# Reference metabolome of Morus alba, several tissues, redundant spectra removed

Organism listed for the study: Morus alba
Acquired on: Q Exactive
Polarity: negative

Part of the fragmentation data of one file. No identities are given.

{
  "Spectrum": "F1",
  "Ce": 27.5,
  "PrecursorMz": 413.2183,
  "peaks": [[59.0125, 100], [71.0125, 7], [73.0282, 2], [85.0283, 4], [101.0232, 5], [113.0232, 3], [161.0448, 3], [209.1539, 1], [353.1958, 2], [371.2076, 7]]
}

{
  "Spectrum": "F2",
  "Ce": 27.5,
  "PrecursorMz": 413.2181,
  "peaks": [[59.0125, 100], [71.0126, 6], [73.0283, 2], [85.0285, 2], [89.0232, 4], [101.0233, 4], [113.0234, 3], [119.0344, 2], [161.0451, 1]]
}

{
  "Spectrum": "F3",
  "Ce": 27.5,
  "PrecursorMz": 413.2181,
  "peaks": [[59.0125, 100], [60.0160, 1], [71.0126, 3], [73.0284, 1], [85.0282, 2], [101.0234, 2], [113.0236, 1], [161.0447, 1], [353.1977, 1], [371.2065, 3]]
}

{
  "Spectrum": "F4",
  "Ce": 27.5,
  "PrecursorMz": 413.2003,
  "peaks": [[59.0125, 15], [74.9897, 9], [153.0912, 7], [184.0918, 7], [216.0824, 5], [247.2065, 10], [291.1965, 29], [325.1841, 100], [326.1881, 7], [413.2005, 67]]
}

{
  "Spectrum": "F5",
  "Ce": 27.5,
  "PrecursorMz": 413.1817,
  "peaks": [[59.0125, 100], [71.0127, 2], [71.0203, 1], [73.0283, 2], [101.0235, 2], [113.0233, 1], [149.0962, 19], [150.1000, 1]]
}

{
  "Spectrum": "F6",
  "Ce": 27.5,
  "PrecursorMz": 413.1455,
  "peaks": [[59.0125, 35], [71.0125, 22], [89.0232, 16], [101.0232, 12], [113.0233, 8], [175.0756, 27], [187.0757, 11], [215.0708, 12], [233.0816, 100], [413.1451, 36]]
}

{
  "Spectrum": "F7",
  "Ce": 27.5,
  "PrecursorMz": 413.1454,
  "peaks": [[59.0125, 41], [71.0125, 22], [89.0232, 16], [101.0232, 9], [113.0233, 9], [175.0757, 29], [187.0755, 10], [215.0706, 13], [233.0816, 100], [413.1447, 31]]
}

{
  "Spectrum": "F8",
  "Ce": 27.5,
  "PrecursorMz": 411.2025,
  "peaks": [[59.0125, 100], [60.0157, 1], [71.0126, 13], [73.0281, 11], [83.0126, 3], [85.0282, 3], [89.0231, 3], [101.0232, 9], [113.0234, 6], [137.0960, 4]]
}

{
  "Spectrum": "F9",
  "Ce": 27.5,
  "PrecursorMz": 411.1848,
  "peaks": [[59.0124, 2], [60.9740, 2], [61.9870, 5], [72.9741, 19], [87.0075, 100], [135.0444, 2], [293.2121, 3], [323.1689, 5], [349.1849, 3], [393.1732, 2]]
}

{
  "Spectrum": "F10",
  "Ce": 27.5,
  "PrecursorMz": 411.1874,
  "peaks": [[59.0126, 100], [60.0158, 2], [71.0126, 4], [78.9578, 2], [89.0232, 2], [101.0233, 2], [113.0236, 3], [173.0446, 2], [191.0553, 5], [351.2039, 3]]
}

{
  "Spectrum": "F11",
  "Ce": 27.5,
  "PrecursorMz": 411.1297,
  "peaks": [[59.0125, 39], [71.0125, 20], [89.0232, 15], [101.0232, 10], [157.0650, 7], [175.0756, 10], [203.0708, 40], [231.0658, 100], [232.0693, 7], [411.1294, 56]]
}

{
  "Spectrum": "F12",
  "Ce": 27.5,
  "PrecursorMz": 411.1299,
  "peaks": [[108.0208, 3], [109.0649, 7], [121.0285, 10], [122.0364, 19], [149.0234, 3], [150.0314, 5], [177.0914, 100], [178.0947, 6], [205.0865, 39], [411.1293, 7]]
}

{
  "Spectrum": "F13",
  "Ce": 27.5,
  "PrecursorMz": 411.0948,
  "peaks": [[70.0764, 5], [71.0126, 8], [72.9919, 6], [85.0090, 6], [99.0075, 6], [115.0026, 7], [233.0473, 7], [263.0579, 19], [379.0706, 7], [411.0954, 100]]
}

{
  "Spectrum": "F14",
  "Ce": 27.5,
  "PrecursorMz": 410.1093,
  "peaks": [[72.9918, 49], [87.0075, 10], [93.0334, 24], [135.0441, 26], [162.0551, 11], [173.0446, 19], [191.0554, 100], [218.0454, 17], [236.0561, 44], [410.1096, 27]]
}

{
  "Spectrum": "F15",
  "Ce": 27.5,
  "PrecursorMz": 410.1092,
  "peaks": [[59.0125, 20], [72.9919, 64], [93.0334, 27], [135.0440, 29], [147.0439, 15], [173.0448, 100], [174.0554, 27], [191.0552, 43], [192.0669, 14], [236.0560, 79]]
}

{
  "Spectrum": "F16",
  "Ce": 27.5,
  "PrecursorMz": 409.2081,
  "peaks": [[59.0125, 100], [71.0125, 28], [89.0232, 22], [101.0232, 22], [113.0233, 15], [161.0446, 10], [165.0185, 16], [195.0652, 11], [305.1606, 17], [349.1866, 14]]
}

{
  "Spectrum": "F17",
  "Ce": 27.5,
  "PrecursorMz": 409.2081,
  "peaks": [[59.0126, 100], [60.0158, 1], [71.0126, 1], [85.0283, 1], [93.0336, 1], [101.0233, 1], [173.0450, 1], [191.0562, 2], [204.0787, 8], [205.0863, 3]]
}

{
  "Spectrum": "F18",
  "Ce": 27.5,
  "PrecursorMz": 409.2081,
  "peaks": [[59.0126, 100], [60.0159, 1], [71.0127, 3], [85.0284, 1], [101.0236, 1], [113.0237, 1], [173.0454, 1], [191.0554, 3], [307.1764, 4], [349.1881, 1]]
}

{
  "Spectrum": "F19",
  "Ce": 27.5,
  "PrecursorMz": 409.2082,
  "peaks": [[59.0125, 100], [71.0125, 22], [89.0232, 26], [101.0234, 14], [113.0233, 9], [119.0339, 10], [161.0452, 7], [179.0555, 8], [191.0548, 7], [409.2121, 7]]
}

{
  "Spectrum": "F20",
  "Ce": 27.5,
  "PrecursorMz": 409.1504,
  "peaks": [[59.0125, 7], [71.0125, 2], [78.9577, 6], [96.9587, 3], [121.0285, 100], [122.0318, 3], [223.0433, 2], [229.0516, 2], [285.0394, 3], [366.1912, 3]]
}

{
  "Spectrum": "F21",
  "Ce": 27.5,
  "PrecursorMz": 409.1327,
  "peaks": [[61.9871, 5], [99.9246, 86], [115.9196, 91], [116.9274, 100], [322.0515, 9], [373.1110, 25], [387.0890, 5], [391.1219, 15], [405.1027, 7], [409.1320, 14]]
}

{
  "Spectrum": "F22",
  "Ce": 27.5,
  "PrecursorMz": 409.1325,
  "peaks": [[61.9870, 4], [97.0284, 5], [99.9246, 80], [100.9249, 4], [115.9196, 59], [116.9275, 100], [117.9276, 4], [241.0170, 3], [391.1214, 6], [409.1314, 25]]
}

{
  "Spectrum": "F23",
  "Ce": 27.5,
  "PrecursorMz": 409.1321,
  "peaks": [[99.9246, 72], [100.9258, 5], [100.9315, 5], [115.9196, 83], [116.9274, 100], [117.9274, 6], [373.1114, 23], [374.1143, 5], [391.1224, 5], [409.1319, 26]]
}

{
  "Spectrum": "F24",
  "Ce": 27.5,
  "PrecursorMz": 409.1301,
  "peaks": [[99.9246, 71], [115.9196, 75], [116.9274, 100], [135.0442, 20], [199.0757, 8], [347.1290, 24], [365.1395, 19], [373.1115, 8], [391.1217, 6], [409.1321, 36]]
}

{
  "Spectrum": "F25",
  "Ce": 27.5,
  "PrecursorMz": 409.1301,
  "peaks": [[99.9246, 71], [115.9196, 75], [116.9274, 100], [135.0442, 20], [199.0757, 8], [347.1290, 24], [365.1395, 19], [373.1115, 8], [391.1217, 6], [409.1321, 36]]
}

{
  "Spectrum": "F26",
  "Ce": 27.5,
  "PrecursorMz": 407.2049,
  "peaks": [[59.0125, 39], [71.0126, 15], [111.0804, 37], [171.1018, 45], [185.1177, 21], [193.0839, 90], [201.1126, 26], [219.0997, 100], [235.0957, 25], [325.2016, 62]]
}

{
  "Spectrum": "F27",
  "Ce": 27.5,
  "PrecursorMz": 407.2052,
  "peaks": [[59.0125, 29], [125.0962, 31], [201.1127, 63], [213.1128, 44], [223.0946, 100], [235.0946, 44], [278.1139, 44], [307.1918, 34], [325.2021, 68], [329.1735, 71]]
}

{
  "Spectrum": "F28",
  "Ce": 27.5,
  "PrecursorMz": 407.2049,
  "peaks": [[59.0125, 39], [71.0126, 15], [111.0804, 37], [171.1018, 45], [185.1177, 21], [193.0839, 90], [201.1126, 26], [219.0997, 100], [235.0957, 25], [325.2016, 62]]
}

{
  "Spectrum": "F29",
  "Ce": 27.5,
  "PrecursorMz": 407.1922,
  "peaks": [[59.0125, 100], [71.0125, 5], [73.0283, 3], [85.0285, 2], [89.0234, 2], [101.0233, 4], [171.1023, 2], [191.0560, 2], [315.0641, 3], [407.1901, 4]]
}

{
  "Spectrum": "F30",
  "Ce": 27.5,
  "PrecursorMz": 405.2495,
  "peaks": [[59.0125, 55], [71.0126, 23], [89.0232, 18], [149.0962, 22], [167.1069, 15], [181.1227, 22], [225.1129, 59], [231.1235, 100], [361.1868, 12], [405.2494, 50]]
}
